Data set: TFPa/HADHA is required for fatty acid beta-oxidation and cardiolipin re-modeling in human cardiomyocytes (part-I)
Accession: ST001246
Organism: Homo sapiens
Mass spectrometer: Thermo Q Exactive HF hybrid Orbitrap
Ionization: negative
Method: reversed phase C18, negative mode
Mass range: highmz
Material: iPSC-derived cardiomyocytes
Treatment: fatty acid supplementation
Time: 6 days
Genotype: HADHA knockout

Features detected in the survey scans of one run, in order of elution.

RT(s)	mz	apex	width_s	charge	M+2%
231	1733.9754	1.9e4	4	1	84
231	1713.0005	1.9e4	3	1	-
231	1642.0556	8.2e4	3	1	-
231	1696.0343	6.7e4	2	1	66
231	1671.9819	5.6e4	2	1	84
231	1699.0086	4.9e4	2	1	-
231	1636.0090	4.5e4	2	1	59
231	1718.0159	2.6e4	3	1	70
231	1690.0127	2.4e4	3	1	-
231	1778.0397	2.2e4	2	1	-
232	1640.0438	1.1e5	3	1	-
232	1701.0204	3.5e4	3	1	-
232	1678.0408	3.4e4	3	1	-
232	1722.0361	2.6e4	4	1	-
233	1674.9941	4.6e4	3	1	-
233	1644.0753	4.2e4	3	1	28
233	1612.0054	3.4e4	2	1	-
233	1688.9988	1.8e4	2	-	-
233	1755.0350	1.8e4	1	1	-
233	1540.0101	1.3e5	2	1	-
233	1672.0246	6.9e4	4	1	-
233	1699.0481	3.9e4	1	-	-
233	1639.0319	2.4e4	4	-	-
233	1732.0436	2.4e4	2	-	-
233	1692.0182	2.2e4	4	1	-
233	1706.9815	2.2e4	1	-	-
233	1271.8367	1.9e4	4	-	-
234	1510.0233	4.1e4	2	1	51
234	1584.0024	3.1e4	1	-	-
234	1927.2451	3.0e4	2	1	-
234	1676.0433	1.7e4	1	-	-
234	1544.8587	1.3e5	1	1	-
234	1295.8619	4.1e4	3	1	-
234	1858.3022	3.2e4	2	1	74
234	1666.9985	2.5e4	2	-	-
234	1418.0551	2.4e4	3	1	-
234	1472.5591	2.4e4	1	-	-
234	1661.9885	2.0e4	2	-	-
235	1527.4908	3.7e4	2	-	-
235	1644.9715	3.7e4	1	1	57
235	1560.8653	3.5e4	2	1	-
235	1528.4715	3.3e4	2	-	-
235	1600.9958	2.1e4	2	-	-
235	1543.8070	1.4e5	2	1	-
235	1624.9821	1.3e5	3	1	49
235	1583.0033	7.0e4	2	1	12
235	1634.0047	6.2e4	2	1	-
235	1544.7437	5.6e4	2	2	-
235	1545.3490	5.0e4	2	2	-
235	1542.9047	4.9e4	2	-	-
235	1579.0240	4.8e4	2	-	-
235	1342.8745	3.5e4	3	1	53
235	1545.4135	3.0e4	1	-	-
235	1926.2432	2.9e4	2	-	-
235	1270.8342	2.5e4	4	-	-
235	1651.0094	1.1e5	3	-	-
235	1384.9194	7.4e4	3	1	58
235	1663.9928	7.3e4	3	1	-
235	1730.0313	5.9e4	4	1	-
235	1724.0165	5.9e4	3	1	66
235	1556.0380	2.9e4	2	1	-
235	1479.9855	2.7e4	13	1	-
235	1529.0155	2.6e4	2	1	-
235	1297.8616	1.9e4	3	-	-
235	1695.0113	1.8e4	2	-	-
235	1245.8099	1.8e4	2	-	-
235	1619.9615	1.7e4	3	-	-
235	1235.7264	1.7e4	4	-	-
236	1609.9873	2.2e4	2	1	-
236	1623.9782	1.3e5	3	-	-
236	1670.0100	5.3e4	4	1	-
236	1685.9731	3.2e4	1	1	-
236	1705.9679	2.8e4	2	1	96
236	1732.0461	2.7e4	1	-	-
236	1733.0118	2.1e4	1	-	-
236	1746.0028	2.0e4	1	1	98
236	1753.0152	1.8e4	1	-	-
236	1407.0069	8.6e4	2	1	35
236	1602.0061	8.6e4	3	1	-
236	1489.0113	1.9e4	1	1	67
236	1223.7290	2.1e4	3	1	45
237	1674.0114	5.8e4	3	1	-
237	1709.9765	5.6e4	3	1	83
237	1702.0417	3.7e4	5	1	-
237	1734.0286	9.4e4	3	1	70
237	1757.0075	3.5e4	3	1	-
237	1749.9926	2.3e4	3	1	88
237	1791.9789	2.2e4	3	1	104
237	1772.9727	2.2e4	4	-	-
237	1770.0053	1.7e4	2	-	-
237	1688.0094	7.4e4	3	1	-
237	1493.0086	6.1e4	3	1	44
237	1729.0240	3.4e4	3	-	-
237	1583.0571	7.5e4	2	1	27
238	1904.0356	2.7e4	3	-	-
238	1796.9852	7.8e4	3	-	-
238	1604.0242	7.7e4	5	1	-
238	1622.0611	5.8e4	1	1	37
238	1536.0365	4.5e4	2	1	40
238	1818.9895	2.5e4	4	-	-
